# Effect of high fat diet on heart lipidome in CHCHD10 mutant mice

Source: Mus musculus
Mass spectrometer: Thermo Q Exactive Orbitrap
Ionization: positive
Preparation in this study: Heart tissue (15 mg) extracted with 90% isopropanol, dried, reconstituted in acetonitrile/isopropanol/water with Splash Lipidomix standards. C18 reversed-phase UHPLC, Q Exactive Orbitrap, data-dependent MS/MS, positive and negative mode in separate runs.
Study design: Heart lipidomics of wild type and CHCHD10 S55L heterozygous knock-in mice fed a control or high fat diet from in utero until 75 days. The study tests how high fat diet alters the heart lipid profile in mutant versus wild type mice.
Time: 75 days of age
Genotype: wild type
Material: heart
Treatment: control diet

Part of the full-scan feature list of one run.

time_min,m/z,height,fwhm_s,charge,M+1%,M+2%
18.05,570.5472,2.6e6,9,1,49,-
18.05,859.5900,1.7e6,5,-,-,-
18.07,780.5909,3.7e6,10,1,74,-
18.07,746.5666,1.3e6,7,-,-,-
18.07,577.5181,1.2e6,3,-,-,-
18.09,814.5321,3.1e6,7,1,55,-
18.09,733.5469,1.8e6,9,-,-,-
18.09,627.5318,1.7e6,8,-,-,-
18.09,552.6342,1.6e6,10,-,-,-
18.09,531.4070,1.2e6,11,-,-,-
18.09,770.5122,9.1e5,5,-,-,-
18.09,391.2831,5.4e5,6,-,-,-
18.11,806.6046,6.3e6,8,1,59,-
18.11,769.5511,5.0e6,17,1,27,-
18.11,754.6176,1.9e6,10,-,-,-
18.13,746.5091,5.5e6,8,1,39,-
18.13,863.6344,2.6e6,6,-,-,-
18.15,772.5243,3.8e6,11,1,68,-
18.15,583.5081,2.9e6,7,1,39,-
18.15,791.5769,2.3e6,13,-,-,-
18.15,364.2603,9.0e5,6,-,-,-
18.15,388.3417,5.3e5,9,-,-,-
18.17,762.5386,5.9e6,14,1,67,18
18.17,508.5817,2.3e6,8,1,52,-
18.17,502.2926,6.2e5,6,-,-,-
18.19,780.5530,2.6e6,11,-,-,-
18.19,735.4840,2.1e6,7,-,-,-
18.19,896.5994,2.1e6,7,-,-,-
18.22,609.5228,1.4e6,8,-,-,-
18.24,605.5497,3.2e6,11,1,32,-
18.24,765.5985,2.4e6,9,-,-,-
18.24,865.5780,2.0e6,13,-,-,-
18.24,700.5708,1.6e6,5,-,-,-
18.24,819.5732,8.7e5,9,-,-,-
18.26,798.5404,3.1e6,11,1,61,-
18.30,753.5862,3.1e6,6,-,-,-
18.30,780.5878,3.0e6,7,1,55,-
18.32,821.5871,2.4e6,11,-,-,-
18.32,530.5409,2.4e6,9,-,-,-
18.32,495.5257,2.0e6,5,-,-,-
18.34,512.5303,4.7e6,11,-,-,-
18.34,509.5034,2.2e6,8,-,-,-
18.40,786.6747,4.2e6,11,-,-,-
18.40,848.5548,3.6e6,9,1,26,-
18.40,714.5880,3.4e6,6,-,-,-
18.45,863.6337,1.8e6,13,-,-,-
18.47,783.6379,5.7e6,9,1,48,-
18.47,369.3514,1.9e6,10,-,-,-
18.49,893.6718,5.9e6,11,1,69,-
18.49,706.5739,8.1e5,7,-,-,-
18.51,753.5605,4.2e6,10,-,-,-
18.53,656.5240,2.2e6,11,-,-,-
18.53,383.3309,1.6e6,8,-,-,-
18.55,770.6053,4.0e6,18,1,48,-
18.55,879.6556,2.7e6,10,1,84,-
18.55,830.5087,2.6e6,15,-,-,-
18.57,866.5863,1.9e6,11,-,-,-
18.59,779.5771,2.0e6,9,-,-,-
18.62,579.5349,3.8e6,8,1,61,-
18.62,651.4943,1.9e6,9,-,-,-
18.62,806.6005,1.4e6,8,-,-,-
18.64,738.5413,3.1e6,9,-,-,-
18.64,787.7221,2.2e6,10,-,-,-
18.64,769.5935,1.7e6,9,-,-,-
18.70,702.5807,1.5e6,9,-,-,-
18.70,1092.8471,1.4e6,8,-,-,-
18.72,550.6283,1.5e6,17,-,-,-
18.74,780.5519,6.0e6,9,1,59,-
18.74,520.5091,1.4e6,7,-,-,-
18.74,702.5434,1.3e6,7,-,-,-
18.76,772.5242,5.7e6,7,1,42,-
18.76,824.5550,4.9e6,11,1,64,19
18.76,798.5964,3.5e6,11,1,37,-
18.76,856.5807,1.6e6,9,-,-,-
18.76,382.4041,1.4e6,9,-,-,-
18.76,870.5970,9.3e5,6,-,-,-
18.76,609.5244,8.6e5,5,-,-,-
18.78,833.5860,2.7e6,12,-,-,-
18.78,740.5222,1.7e6,7,-,-,-
18.78,756.5490,1.1e6,6,-,-,-
18.78,532.4116,7.2e5,8,-,-,-
18.80,783.5730,3.2e6,8,-,-,-
18.80,798.5382,1.9e6,6,1,59,-
18.80,888.6466,1.4e6,11,-,-,-
18.80,1185.7327,1.0e6,8,-,-,-
18.80,631.5664,9.3e5,7,-,-,-
18.80,779.5705,9.1e5,6,-,-,-
18.80,687.4960,9.1e5,5,-,-,-
18.82,745.6201,4.3e6,9,-,-,-
18.82,809.6503,3.6e6,13,-,-,-
18.82,577.5197,1.8e6,8,-,-,-
18.82,767.5399,1.2e6,9,-,-,-
18.82,606.5100,8.7e5,8,-,-,-
18.82,764.5978,7.0e5,8,-,-,-
18.82,532.5512,6.4e5,9,-,-,-
18.84,846.6350,3.0e6,10,1,63,-
18.84,337.2732,1.7e6,10,-,-,-
18.85,806.5099,2.9e6,16,1,54,-
18.87,869.6708,5.3e6,11,1,55,-
18.87,855.6570,2.6e6,9,-,-,-
18.87,806.6039,2.0e6,9,-,-,-
18.87,388.3416,9.8e5,8,-,-,-
18.89,784.6640,1.5e6,8,-,-,-
18.91,738.5433,6.6e6,9,1,43,-
18.91,860.6092,2.0e6,5,-,-,-
18.91,700.5733,6.1e5,8,-,-,-
18.91,341.3045,5.0e5,10,-,-,-
18.93,768.4590,4.1e6,9,-,-,-
18.93,1048.8247,2.5e6,7,-,-,-
18.93,599.5030,1.8e6,15,-,-,-
18.93,632.5240,1.8e6,10,-,-,-
18.93,653.5485,1.6e6,11,-,-,-
18.97,764.5599,2.4e6,8,1,56,-
18.97,732.5551,1.9e6,10,1,30,-
18.97,874.5720,1.8e6,16,1,74,-
18.97,385.2732,1.5e6,13,-,-,-
18.97,391.2833,1.1e6,13,-,-,-
18.99,773.6442,1.5e6,6,-,-,-
19.01,669.3332,1.4e6,6,-,-,-
19.03,812.5507,2.5e6,10,-,-,-
19.03,816.5499,1.5e6,6,-,-,-
19.03,812.5133,1.5e6,7,-,-,-
19.03,514.5397,1.1e6,5,-,-,-
19.05,859.5996,5.4e6,14,-,-,-
19.05,816.5850,1.1e6,7,-,-,-
19.05,700.5269,7.4e5,6,-,-,-
19.07,647.5031,6.3e6,10,1,49,-
19.07,802.6210,3.5e6,12,1,13,-
19.07,766.5712,3.1e6,10,1,32,-
19.07,814.5402,2.3e6,8,-,-,-
19.07,850.5712,1.2e6,8,-,-,-
19.07,728.6002,1.1e6,8,-,-,-
19.07,773.5870,8.1e5,13,-,-,-
19.07,740.5533,8.0e5,5,-,-,-
19.07,783.6374,6.2e5,5,-,-,-
19.08,832.5843,2.3e6,10,1,54,-
19.08,767.6035,1.9e6,6,-,-,-
19.08,846.5956,1.3e6,5,-,-,-
19.08,808.6206,1.2e6,10,-,-,-
19.08,856.5821,7.1e5,7,-,-,-
19.08,600.5069,6.5e5,9,-,-,-
19.10,771.6081,6.5e6,9,-,-,-
19.10,532.4105,9.3e5,13,-,-,-
19.10,1135.7161,7.4e5,17,-,-,-
19.10,728.5565,6.1e5,9,-,-,-
19.12,560.5003,1.8e6,7,-,-,-
19.12,845.6753,9.8e5,8,-,-,-
19.12,582.5570,7.4e5,10,-,-,-
19.14,708.5571,2.4e6,10,1,50,-
19.14,829.6787,2.0e6,9,1,59,-
19.14,790.5640,1.7e6,8,-,-,-
19.14,639.6400,1.1e6,7,-,-,-
19.14,782.5081,9.0e5,5,-,-,-
19.16,797.6535,3.9e6,9,1,48,20
19.16,502.4977,1.0e6,7,1,42,-
19.16,550.6281,9.5e5,14,-,-,-
19.18,385.2732,2.7e6,9,1,32,-
19.18,508.2817,2.5e6,10,1,26,-
19.18,755.5667,2.3e6,11,-,-,-
19.18,777.4649,1.6e6,9,-,-,-
19.18,714.5407,1.4e6,10,1,61,-
19.18,625.6237,8.5e5,5,-,-,-
19.20,392.2916,1.6e6,10,-,-,-
19.20,842.5888,1.2e6,10,1,68,-
19.20,285.2418,3.9e5,7,-,-,-
19.22,582.5083,4.1e6,11,1,49,-
19.22,1004.7944,3.0e6,10,1,60,-
19.22,774.5429,2.5e6,17,-,-,-
19.22,526.2927,2.3e6,9,1,50,-
19.22,641.5145,1.6e6,8,-,-,-
19.22,805.5831,1.3e6,10,-,-,-
19.22,547.4717,9.1e5,11,-,-,-
19.24,877.6776,5.6e6,9,1,52,-
19.24,814.5091,3.8e6,11,1,70,21
19.24,522.5964,1.4e6,9,1,51,-
19.24,868.6018,1.1e6,7,-,-,-
19.26,1152.7420,7.5e5,6,-,-,-
19.28,888.6467,4.5e6,9,1,57,27
19.28,726.5434,2.5e6,9,-,-,-
19.28,742.5732,9.1e5,13,-,-,-
19.28,769.5870,7.6e5,13,-,-,-
19.28,663.4968,6.7e5,11,-,-,-
19.28,1006.8031,5.5e5,8,-,-,-
19.30,775.5457,9.7e5,11,-,-,-
19.30,654.5645,8.8e5,8,-,-,-
19.30,848.6506,8.2e5,15,-,-,-
19.31,860.6125,6.5e6,8,1,56,-
19.31,578.6587,1.4e6,8,-,-,-
19.31,591.4984,1.3e6,13,-,-,-
19.31,667.5284,7.2e5,5,-,-,-
19.33,1143.7229,1.3e6,10,1,78,-
19.33,876.5870,1.1e6,12,1,62,-
19.35,1178.7607,5.5e6,9,1,52,27
19.35,1161.7322,4.5e6,10,1,73,25
19.35,339.2888,1.3e6,12,-,-,-
19.35,623.5032,1.1e6,10,-,-,-
19.37,573.4875,2.8e6,14,1,49,-
19.37,586.5215,2.0e6,10,1,34,-
19.37,653.5252,9.3e5,6,-,-,-
19.37,851.4838,8.1e5,6,-,-,-
19.37,978.6595,6.8e5,9,-,-,-
19.39,804.6255,3.9e6,12,1,45,-
19.39,388.3416,9.4e5,10,-,-,-
19.41,764.5600,2.9e6,6,-,-,-
19.41,808.6214,1.5e6,14,1,44,-
19.41,795.4731,1.2e6,8,-,-,-
19.41,311.2575,8.7e5,7,-,-,-
19.41,690.5771,8.5e5,9,-,-,-
19.43,895.6899,3.9e6,8,1,58,29
19.43,766.6108,2.7e6,10,1,59,-
19.43,756.5837,1.4e6,8,-,-,-
19.43,881.6763,1.3e6,8,1,72,-
19.43,629.5500,8.7e5,8,-,-,-
19.43,551.6312,8.4e5,8,-,-,-
19.43,833.5871,6.2e5,7,-,-,-
19.45,832.5227,4.4e6,10,1,36,16
19.45,781.5866,3.2e6,17,-,-,-
19.45,531.4072,2.8e6,38,-,-,-
19.45,758.6045,1.4e6,8,-,-,-
19.45,914.6598,1.0e6,9,-,-,-
19.45,628.5510,8.4e5,8,-,-,-
19.47,846.6354,1.3e6,7,-,-,-
19.47,867.6541,7.4e5,13,-,-,-
19.47,534.5241,6.9e5,7,-,-,-
19.49,732.5528,2.2e6,12,1,52,-
19.49,524.5766,1.7e6,9,1,31,-
19.49,876.6443,1.3e6,6,1,68,-
19.51,708.5561,3.2e6,9,1,53,-
19.51,849.2722,8.3e5,5,-,-,-
19.51,791.5790,8.1e5,7,-,-,-
19.51,819.5671,5.2e5,7,-,-,-
19.53,676.5261,5.2e6,10,1,48,-
19.53,960.7692,3.8e6,9,1,49,-
19.53,639.4960,2.7e6,7,-,-,-
19.53,655.4689,2.0e6,6,-,-,-
19.53,714.5873,1.4e6,7,-,-,-
19.53,716.5952,1.1e6,7,-,-,-
19.53,734.6017,5.1e5,5,-,-,-
19.55,607.3908,2.1e6,10,-,-,-
19.55,785.5824,1.8e6,15,-,-,-
19.55,721.5050,1.6e6,7,-,-,-
19.55,738.5834,1.0e6,7,-,-,-
19.55,805.5923,7.5e5,7,-,-,-
19.56,723.5095,6.0e6,10,1,61,19
19.56,918.6845,5.4e6,9,1,58,-
19.56,708.5114,4.1e6,9,1,42,-
19.56,1186.7630,2.6e6,13,-,-,-
19.56,611.5406,2.0e6,8,1,39,-
19.56,722.5273,1.6e6,6,-,-,-
19.56,848.2715,1.4e6,6,-,-,-
19.56,706.4942,1.4e6,6,-,-,-
19.56,707.4897,1.4e6,8,-,-,-
19.56,685.4361,1.3e6,6,-,-,-
19.56,900.6758,1.2e6,5,-,-,-
19.56,801.5602,1.1e6,16,-,-,-
19.58,774.5423,5.4e6,10,1,52,-
19.58,846.6651,1.0e6,18,-,-,-
19.60,784.5790,5.3e6,16,-,-,-
19.60,361.2733,3.4e5,7,-,-,-
19.62,826.6279,5.1e6,13,1,68,-
19.64,773.5867,1.8e6,9,-,-,-
19.66,490.4254,3.4e6,8,1,46,-
19.66,473.3985,2.6e6,15,-,-,-
19.66,728.5994,1.3e6,7,-,-,-
19.66,363.2888,1.2e6,7,-,-,-
19.70,742.6114,2.2e6,9,-,-,-
19.70,799.6038,1.8e6,7,2,90,-
19.72,826.5713,4.9e6,15,1,54,-
19.72,540.5340,2.1e6,9,-,-,-
19.72,474.4021,1.1e6,15,-,-,-
19.72,551.6308,4.6e5,7,-,-,-
19.74,844.6059,3.2e6,12,1,55,24
19.74,705.5616,2.1e6,9,-,-,-
19.76,890.6613,1.7e6,7,1,53,-
19.76,807.5736,1.3e6,36,-,-,-
19.76,745.6208,8.9e5,7,-,-,-
19.76,731.6068,8.7e5,31,-,-,-
19.78,647.5040,7.5e5,13,-,-,-
19.78,780.6270,6.6e5,21,-,-,-
19.79,755.5783,4.9e6,10,1,28,-
19.79,833.6505,2.8e6,17,1,48,-
19.79,655.5645,1.5e6,8,-,-,-
19.79,1195.7550,1.1e6,10,1,77,-
19.79,828.5724,9.0e5,13,-,-,-
19.79,832.6534,7.2e5,6,-,-,-
19.81,625.5183,3.3e6,12,1,56,-
19.83,790.5751,6.3e6,9,1,52,14
19.83,818.5619,3.8e6,12,1,50,-
19.83,602.5210,7.1e5,10,-,-,-
19.83,815.5538,7.0e5,7,-,-,-
19.83,795.6087,6.5e5,14,-,-,-
19.83,843.6551,5.6e5,7,-,-,-
19.85,872.6500,2.2e6,9,1,65,-
19.85,313.2732,1.8e6,9,1,31,-
19.85,852.5850,9.4e5,12,1,77,-
19.85,868.6053,8.7e5,12,-,-,-
19.85,902.6614,7.2e5,8,-,-,-
19.85,623.5027,5.9e5,10,-,-,-
19.85,812.5529,4.7e5,14,-,-,-
19.87,916.7439,3.6e6,8,1,53,18
19.87,750.5398,3.3e6,8,1,58,-
19.87,734.6047,2.2e6,10,1,41,-
19.87,641.5137,2.1e6,9,1,58,-
19.87,649.5185,1.4e6,14,1,43,-
19.87,587.5388,8.4e5,7,-,-,-
19.87,821.6230,6.4e5,13,-,-,-
19.87,560.4708,5.4e5,8,-,-,-
19.87,670.1871,5.3e5,8,-,-,-
19.87,834.5388,4.5e5,10,-,-,-
19.89,610.6241,5.0e6,9,1,45,9
19.89,663.4951,4.9e6,9,1,53,26
19.89,534.5243,4.5e6,10,1,37,8
19.89,552.5345,3.2e6,9,1,41,-
19.89,575.4902,2.5e6,9,1,39,-
19.89,282.2787,2.5e6,9,-,-,-
19.89,643.5285,1.1e6,12,1,50,-
19.89,281.2946,1.0e6,8,-,-,-
19.89,785.7131,7.1e5,7,-,-,-
19.89,574.5163,6.7e5,9,-,-,-
19.89,718.5733,6.3e5,9,-,-,-
19.89,837.6829,4.8e5,14,-,-,-
19.89,836.5454,4.5e5,14,-,-,-
19.91,667.5291,3.5e6,10,1,52,12
19.91,582.5938,3.2e6,8,1,33,-
19.91,581.5724,2.8e6,10,1,26,-
19.91,596.6100,2.2e6,8,1,43,-
19.91,1096.0445,1.7e6,7,1,90,43
19.91,385.2732,1.2e6,13,-,-,-
19.91,832.5826,8.6e5,22,1,44,-
19.91,775.6050,7.7e5,23,-,-,-
19.91,860.6130,6.7e5,12,1,40,-
19.91,692.6405,6.4e5,10,-,-,-
19.91,772.5223,6.2e5,3,-,-,-
19.91,869.6089,5.8e5,9,1,72,-
19.91,536.1650,4.3e5,24,-,-,-
19.91,914.7244,4.0e5,6,-,-,-
19.91,766.5121,3.9e5,5,-,-,-
19.91,553.3683,3.8e5,9,-,-,-
19.93,705.4848,6.5e6,9,1,51,17
19.93,852.6462,4.2e6,10,1,55,16
19.93,679.4692,2.1e6,12,-,-,-
19.93,595.5878,2.0e6,10,1,35,-
19.93,816.5535,1.7e6,22,1,36,-
19.93,876.6447,1.4e6,9,1,54,-
19.93,858.5972,7.0e5,13,1,38,-
19.93,856.5818,3.9e5,7,-,-,-
19.93,311.2366,3.3e5,9,-,-,-
19.95,712.5886,1.6e6,10,1,51,35
19.95,798.5391,1.4e6,21,1,52,-
19.95,849.5969,1.3e6,10,1,61,-
19.95,584.5607,1.3e6,10,1,37,-
19.95,895.5751,5.6e5,9,-,-,-
19.95,726.6029,4.6e5,10,1,66,-
19.95,627.6489,3.4e5,7,-,-,-
19.95,748.5261,3.3e5,43,-,-,-
19.95,815.5356,3.2e5,15,-,-,-
19.97,804.5886,3.6e6,10,-,-,-
19.97,736.5853,7.4e5,10,-,-,-
19.97,865.5722,6.8e5,10,1,77,-
19.97,928.7383,4.1e5,8,1,84,-
19.99,827.6188,1.2e6,10,1,64,-
19.99,622.5398,1.1e6,10,1,38,-
19.99,774.5426,1.1e6,14,-,-,-
19.99,830.5665,9.8e5,12,1,43,-
19.99,724.5631,5.5e5,10,-,-,-
19.99,871.6559,5.2e5,10,-,-,-
19.99,283.2818,4.3e5,5,-,-,-
20.01,808.5833,6.0e6,10,1,52,-
20.01,600.5322,5.8e5,9,-,-,-
20.01,766.5371,3.4e5,20,-,-,-
20.03,578.5503,2.2e6,10,1,50,-
20.03,560.5397,2.1e6,9,1,43,11
20.03,711.5721,1.8e6,22,-,-,-
20.03,818.6400,1.7e6,21,1,44,14
20.03,704.5945,1.3e6,9,1,39,-
20.03,1155.8029,1.2e6,8,1,68,33
20.03,816.5261,8.0e5,6,1,60,-
20.03,822.5387,7.8e5,8,1,52,-
20.03,1050.8381,4.7e5,7,-,-,-
20.03,896.6470,4.5e5,9,1,55,-
20.03,715.5272,4.2e5,9,-,-,-
20.03,520.5085,4.0e5,16,1,48,-
20.03,685.4352,3.4e5,16,-,-,-
20.03,741.3907,3.4e5,6,-,-,-
20.05,731.5762,1.8e6,9,-,-,-
20.05,742.5357,1.5e6,9,1,49,-
20.05,540.5335,1.1e6,8,1,45,-
20.05,609.5279,4.8e5,14,-,-,-
20.05,855.6579,4.5e5,13,-,-,-
20.05,764.5200,3.4e5,8,-,-,-
20.07,890.6619,1.1e6,11,1,50,-
20.07,579.5340,5.6e5,8,1,42,-
20.07,637.5565,5.4e5,11,-,-,-
20.07,1154.7618,3.3e5,9,-,-,-
20.07,546.5240,3.1e5,21,-,-,-
20.08,793.6128,3.6e6,13,1,70,-
20.08,822.5993,2.6e6,12,1,58,-
20.08,730.6098,6.6e5,15,-,-,-
20.08,990.7437,3.8e5,9,-,-,-
20.10,599.5030,4.4e6,18,1,45,-
